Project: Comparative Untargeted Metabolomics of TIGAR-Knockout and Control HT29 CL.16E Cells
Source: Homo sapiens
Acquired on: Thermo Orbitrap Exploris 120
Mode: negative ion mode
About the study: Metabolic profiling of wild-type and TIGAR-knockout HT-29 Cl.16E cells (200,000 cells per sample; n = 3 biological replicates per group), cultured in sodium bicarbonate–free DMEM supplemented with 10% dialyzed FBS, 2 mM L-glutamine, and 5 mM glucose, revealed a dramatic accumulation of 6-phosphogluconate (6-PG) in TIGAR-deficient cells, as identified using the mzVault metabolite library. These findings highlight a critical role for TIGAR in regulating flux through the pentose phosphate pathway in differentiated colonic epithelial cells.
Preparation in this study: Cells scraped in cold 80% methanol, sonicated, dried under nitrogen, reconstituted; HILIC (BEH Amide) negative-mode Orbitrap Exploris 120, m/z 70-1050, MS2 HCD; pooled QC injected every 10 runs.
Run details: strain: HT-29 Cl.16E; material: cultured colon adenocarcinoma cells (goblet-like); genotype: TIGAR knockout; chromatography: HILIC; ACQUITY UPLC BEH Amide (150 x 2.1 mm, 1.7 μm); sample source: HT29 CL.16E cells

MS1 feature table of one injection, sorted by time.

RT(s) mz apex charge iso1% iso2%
363 234.914 2.0e6 - - -
363 236.903 1.8e6 - - -
363 254.913 1.5e6 - - -
363 176.936 1.2e6 - - -
363 196.895 9.8e5 - - -
363 214.942 9.3e5 - - -
363 314.880 8.0e5 - - -
363 312.891 6.6e5 - - -
363 296.870 5.4e5 - - -
363 252.924 4.8e5 - - -
363 174.947 2.2e6 - - -
363 116.929 5.7e5 - - -
364 194.946 1.0e6 - - -
364 136.965 8.0e5 - - -
364 112.961 1.9e6 - - -
364 809.001 9.6e5 1 28 18
364 619.491 5.3e5 2 43 -
364 689.054 2.5e6 1 20 -
364 794.211 6.3e5 - - -
365 872.120 8.6e5 1 36 -
365 152.012 6.3e5 - - -
365 894.090 2.3e6 1 39 23
365 88.040 1.0e6 - - -
365 570.173 6.9e5 - - -
365 646.168 4.2e6 1 18 5
365 445.091 3.9e6 1 11 -
365 306.052 2.8e6 1 11 -
365 164.955 2.6e6 - - -
365 829.234 1.9e6 - - -
365 122.985 3.5e6 1 3 -
365 463.101 2.3e6 1 16 -
365 914.323 2.0e6 1 26 -
365 95.962 1.7e6 1 14 -
365 489.117 1.0e6 1 14 -
365 123.993 8.0e5 - - -
365 449.107 5.5e5 - - -
365 957.328 4.9e5 1 36 -
366 225.065 5.8e6 1 8 -
366 591.197 4.6e6 1 16 4
366 365.124 2.3e6 - - -
366 427.125 1.8e6 1 14 -
366 774.263 1.7e6 1 25 -
366 228.064 1.6e6 - - -
366 133.014 1.6e6 - - -
366 278.047 1.3e6 1 7 -
366 461.112 9.7e5 1 14 -
366 644.179 9.2e5 1 24 -
366 408.130 7.7e5 1 16 -
366 827.245 6.5e5 1 25 -
366 594.196 6.2e5 - - -
366 167.035 5.4e5 - - -
366 218.035 5.2e5 - - -
366 485.149 4.8e5 - - -
366 169.046 4.6e5 - - -
366 302.083 9.1e5 - - -
366 1012.299 7.1e5 1 36 -
366 830.237 4.7e5 1 38 -
366 183.062 1.3e6 - - -
366 242.944 5.1e5 - - -
366 668.215 4.7e5 1 24 -
367 115.004 4.9e5 - - -
367 387.117 3.1e6 1 16 -
367 133.014 1.5e6 1 7 -
367 553.139 5.2e5 1 23 -
367 114.056 6.3e5 - - -
368 111.020 1.4e6 - - -
368 321.088 6.3e5 - - -
368 112.961 1.8e6 - - -
368 246.970 7.8e5 - - -
368 494.946 2.2e6 - - -
368 472.977 1.7e6 1 11 -
368 678.012 1.1e6 1 26 16
368 96.977 6.2e5 - - -
368 414.980 4.8e5 - - -
369 871.062 1.7e6 1 38 23
369 521.983 5.1e5 - - -
369 849.093 8.4e5 - - -
369 596.463 7.0e5 2 44 -
369 394.900 5.7e5 - - -
369 618.097 5.6e5 - - -
369 111.020 4.6e6 1 5 3
369 392.903 4.4e6 - - -
369 112.961 1.9e6 - - -
370 402.995 3.1e6 1 11 -
370 410.914 1.8e6 - - -
370 252.960 1.1e6 - - -
370 666.027 2.8e6 1 16 6
370 522.941 2.3e6 1 19 14
370 273.465 1.6e6 2 18 -
370 493.946 1.2e6 2 33 -
370 547.936 1.2e6 1 22 -
370 785.973 7.4e5 1 31 -
370 516.445 4.9e5 1 47 -
370 182.967 8.1e5 - - -
370 505.431 7.7e5 1 29 -
370 300.950 6.4e5 2 25 -
370 393.904 6.4e5 - - -
370 505.459 4.7e5 2 37 -
371 726.035 6.8e5 1 27 -
371 112.961 1.8e6 - - -
371 602.908 1.3e6 - - -
371 176.936 8.2e5 - - -
371 134.047 1.8e6 - - -
371 526.913 6.8e5 1 23 20
371 543.971 4.6e5 - - -
371 520.999 9.5e5 1 11 -
372 525.942 1.9e6 1 18 14
372 524.958 1.3e6 1 20 11
372 542.969 2.4e6 - - -
372 502.989 1.5e6 - - -
372 111.020 2.7e6 - - -
372 164.955 2.6e6 - - -
372 503.973 1.6e6 1 12 -
374 134.047 1.5e6 - - -
374 198.033 1.1e6 - - -
374 116.929 8.5e5 - - -
374 176.936 1.3e6 - - -
374 394.930 6.3e5 - - -
374 609.082 1.0e6 - - -
374 372.960 6.3e5 - - -
375 95.980 1.1e6 - - -
375 425.130 4.9e5 1 23 -
375 176.936 1.3e6 - - -
375 154.947 1.3e6 - - -
375 443.140 1.2e6 1 20 -
376 174.947 5.7e6 - - -
376 116.929 1.2e6 - - -
376 306.040 9.0e5 - - -
376 138.980 5.3e5 - - -
377 314.880 1.9e6 - - -
377 236.903 3.0e6 - - -
377 254.913 2.3e6 - - -
377 298.913 2.0e6 - - -
377 374.846 1.0e6 - - -
377 479.961 1.4e6 1 12 -
377 501.931 1.5e6 1 21 12
377 296.882 9.1e5 1 19 14
377 497.972 7.6e5 - - -
378 164.955 2.5e6 - - -
378 519.942 1.7e6 1 19 16
378 296.870 1.4e6 - - -
378 480.945 1.2e6 - - -
378 502.915 1.0e6 1 23 12
378 320.882 9.3e5 - - -
378 256.902 5.1e5 - - -
378 95.980 1.3e6 - - -
378 272.973 8.6e5 2 24 -
378 546.952 7.7e5 1 14 -
379 481.977 3.9e6 1 9 3
379 164.955 2.8e6 - - -
379 251.470 2.6e6 2 20 -
379 96.960 1.8e6 - - -
379 110.036 6.3e5 - - -
379 300.458 5.7e5 - - -
379 521.957 5.3e5 - - -
379 601.924 4.9e5 - - -
379 503.947 2.5e6 1 20 12
380 216.957 6.3e5 - - -
380 136.965 3.0e6 - - -
381 136.965 5.1e6 1 3 -
381 116.929 1.4e6 - - -
381 310.930 1.1e6 - - -
381 154.975 2.7e6 - - -
382 176.936 1.2e6 - - -
382 196.895 2.1e6 - - -
382 135.945 1.0e6 - - -
383 172.958 1.6e6 - - -
383 232.952 1.6e6 - - -
383 294.935 5.2e5 - - -
383 214.942 2.2e6 - - -
383 274.872 1.7e6 - - -
383 325.184 7.7e5 - - -
383 166.975 6.5e5 - - -
383 336.877 6.4e5 - - -
384 350.892 5.0e5 - - -
384 339.199 9.9e5 - - -
384 135.945 9.3e5 - - -
384 198.983 5.7e5 - - -
384 154.975 2.3e6 - - -
384 87.009 9.9e5 - - -
385 89.024 8.4e5 - - -
386 164.955 2.6e6 - - -
387 112.961 1.9e6 - - -
387 182.968 6.4e5 - - -
387 164.955 2.5e6 - - -
387 338.988 1.4e6 - - -
387 134.047 7.1e5 - - -
387 89.043 5.9e5 - - -
388 313.891 7.9e5 - - -
388 173.009 1.5e6 - - -
388 235.913 1.3e6 - - -
388 95.980 1.2e6 - - -
388 176.936 9.9e5 - - -
388 96.960 8.3e5 - - -
388 295.880 5.0e5 - - -
389 330.902 1.0e6 - - -
389 294.881 3.0e6 - - -
389 236.910 9.4e5 - - -
389 172.958 2.1e6 - - -
389 175.947 5.1e5 - - -
390 154.947 2.4e6 - - -
390 198.983 5.1e5 - - -
390 372.857 1.3e6 - - -
390 314.888 5.3e5 - - -
390 164.955 2.7e6 - - -
391 198.983 5.3e5 - - -
391 252.924 3.2e6 - - -
391 336.928 5.6e5 - - -
391 95.980 1.5e6 - - -
391 192.911 8.3e5 - - -
391 164.955 2.6e6 - - -
392 112.961 1.7e6 - - -
392 198.033 1.1e6 - - -
393 172.958 2.5e6 - - -
393 112.961 1.8e6 - - -
394 183.967 1.5e6 - - -
395 172.958 2.7e6 - - -
396 164.955 2.9e6 - - -
396 196.994 1.2e6 - - -
397 154.947 3.7e6 - - -
398 133.014 1.2e6 - - -
398 88.988 4.9e5 - - -
398 164.955 2.4e6 - - -
398 192.911 7.9e5 - - -
398 116.929 2.4e6 - - -
398 195.906 2.3e6 - - -
399 198.033 9.9e5 - - -
399 154.062 6.4e5 - - -
400 172.958 3.5e6 - - -
401 312.891 4.6e6 - - -
401 112.961 1.7e6 - - -
401 390.868 9.7e5 - - -
401 258.950 1.3e6 - - -
401 214.942 7.4e5 - - -
402 196.994 1.5e6 - - -
402 198.983 4.7e5 - - -
403 154.947 4.1e6 - - -
403 183.967 1.5e6 - - -
403 605.194 9.7e5 1 33 -
404 198.033 1.0e6 - - -
404 111.009 4.8e6 - - -
404 174.947 6.0e6 - - -
404 96.970 5.7e6 - - -
404 196.994 1.5e6 - - -
404 134.047 8.9e5 - - -
404 135.945 8.6e5 - - -
404 192.911 8.1e5 - - -
405 116.929 2.4e6 - - -
405 95.980 1.4e6 - - -
405 165.019 5.2e5 - - -
406 154.062 1.1e6 - - -
406 304.061 2.1e6 - - -
407 176.895 6.4e5 - - -
408 78.959 5.2e6 - - -
408 116.929 2.3e6 - - -
408 112.052 2.0e6 - - -
408 89.024 7.9e5 - - -
409 164.955 3.0e6 - - -
409 153.067 7.1e5 - - -
410 173.957 6.7e5 - - -
410 154.062 2.1e6 - - -
411 153.067 1.3e6 1 12 -
412 116.929 2.4e6 - - -
412 196.994 2.3e6 - - -
412 95.980 1.5e6 - - -
412 306.077 1.2e6 - - -
413 164.955 2.8e6 - - -
413 183.967 1.3e6 - - -
413 236.953 5.3e5 - - -
413 198.033 1.0e6 - - -
414 178.984 7.6e5 - - -
414 232.925 3.0e6 - - -
414 192.911 7.2e5 - - -
415 208.935 6.2e5 - - -
415 78.959 4.1e6 - - -
415 112.052 2.1e6 - - -
415 95.980 1.6e6 - - -
415 174.947 2.9e6 - - -
415 112.961 1.8e6 - - -
415 310.902 4.8e5 - - -
416 116.929 2.6e6 - - -
416 154.062 2.2e6 - - -
416 183.967 1.4e6 1 9 -
417 176.895 6.4e5 - - -
417 196.994 2.5e6 - - -
417 89.024 7.6e5 - - -
418 292.892 1.4e6 - - -
418 89.043 6.6e5 - - -
418 173.957 8.5e5 1 18 -
418 134.047 6.8e5 - - -
419 233.924 6.1e5 - - -
419 272.883 2.5e6 - - -
419 95.980 1.5e6 - - -
419 232.925 3.7e6 - - -
419 198.033 9.6e5 - - -
419 192.911 6.4e5 - - -
419 273.883 5.2e5 - - -
419 286.912 5.0e5 - - -
420 156.944 7.7e5 - - -
420 174.955 6.3e5 - - -
420 154.062 2.3e6 - - -
420 155.947 1.1e6 - - -
420 173.957 8.7e5 - - -
420 256.961 7.5e5 - - -
420 114.958 6.1e5 - - -
420 120.017 5.5e5 - - -
420 196.994 3.6e6 1 3 7
420 178.984 1.1e6 - - -
420 166.984 7.1e5 - - -
421 134.047 7.5e5 - - -
421 398.123 5.0e5 - - -
421 221.031 1.6e6 1 5 -
421 179.056 6.0e5 - - -
422 198.033 9.0e5 - - -
422 154.062 3.3e6 1 7 -
422 196.994 1.8e6 - - -
423 78.959 1.9e6 - - -
423 134.047 9.9e5 - - -
424 95.980 1.1e6 - - -
424 116.960 4.8e6 - - -
425 95.986 5.5e6 - - -
425 112.961 1.7e6 1 3 -
425 160.949 1.2e6 - - -
426 72.970 3.9e6 - - -
426 78.959 1.8e6 - - -
427 160.949 1.6e6 - - -
427 198.905 1.2e6 - - -
428 97.984 6.4e5 - - -
428 160.949 2.4e6 - - -
428 326.815 6.0e5 - - -
429 294.885 5.8e5 - - -
429 328.804 6.8e5 - - -
429 154.062 1.6e6 - - -
430 112.961 1.8e6 - - -
430 198.905 1.5e6 - - -
430 320.823 7.4e5 - - -
430 177.931 6.5e5 - - -
431 172.926 2.3e6 - - -
431 612.642 1.8e6 1 8 -
431 436.773 7.9e5 - - -
431 210.882 7.5e5 - - -
431 408.760 6.4e5 - - -
431 750.553 5.6e5 - - -
431 150.947 6.4e5 - - -
431 160.949 2.6e6 - - -
431 674.642 5.6e5 - - -
431 310.838 4.7e5 - - -
431 72.970 5.0e6 - - -
431 568.652 2.0e6 - - -
431 254.872 1.7e6 - - -
431 112.961 1.6e6 - - -
431 650.598 1.5e6 1 9 67
431 139.976 1.3e6 - - -
431 272.838 1.2e6 - - -
431 270.849 1.1e6 - - -
431 378.769 8.2e5 - - -
431 338.815 6.6e5 - - -
431 296.824 6.3e5 - - -
431 434.735 6.2e5 - - -
431 546.673 5.2e5 - - -
431 394.781 5.1e5 - - -
431 788.509 5.0e5 - - -
432 294.826 4.9e6 - - -
432 514.683 3.1e6 1 6 22
432 474.729 2.2e6 1 6 46
432 336.818 2.1e6 - - -
432 392.783 1.2e6 - - -
432 570.650 1.2e6 - - -
432 240.857 1.0e6 - - -
432 614.640 9.6e5 - - -
432 574.686 7.5e5 - - -
432 712.598 7.1e5 1 16 68
432 464.727 4.7e5 - - -
432 72.970 5.1e6 - - -
433 317.823 4.2e6 1 4 31
433 373.789 2.9e6 - - -
433 455.735 2.6e6 1 5 44
433 511.701 1.2e6 - - -
433 375.787 9.8e5 - - -
433 97.965 8.0e5 - - -
433 593.647 7.5e5 - - -
433 398.784 6.5e5 - - -
433 144.967 5.9e5 - - -
433 513.700 5.5e5 - - -
433 555.691 4.9e5 - - -
434 112.961 1.7e6 - - -
434 414.765 7.7e5 - - -
434 496.711 6.2e5 - - -
435 220.887 2.6e6 1 3 -
435 78.959 1.4e6 - - -
435 358.799 1.1e6 - - -
436 172.958 1.3e6 1 5 -
436 154.062 2.5e6 - - -
436 134.047 6.7e5 - - -
437 89.024 6.8e5 - - -
437 178.984 6.0e5 - - -
438 78.959 1.8e6 - - -
438 89.043 4.8e5 - - -
438 95.980 1.3e6 - - -
439 154.062 2.8e6 - - -
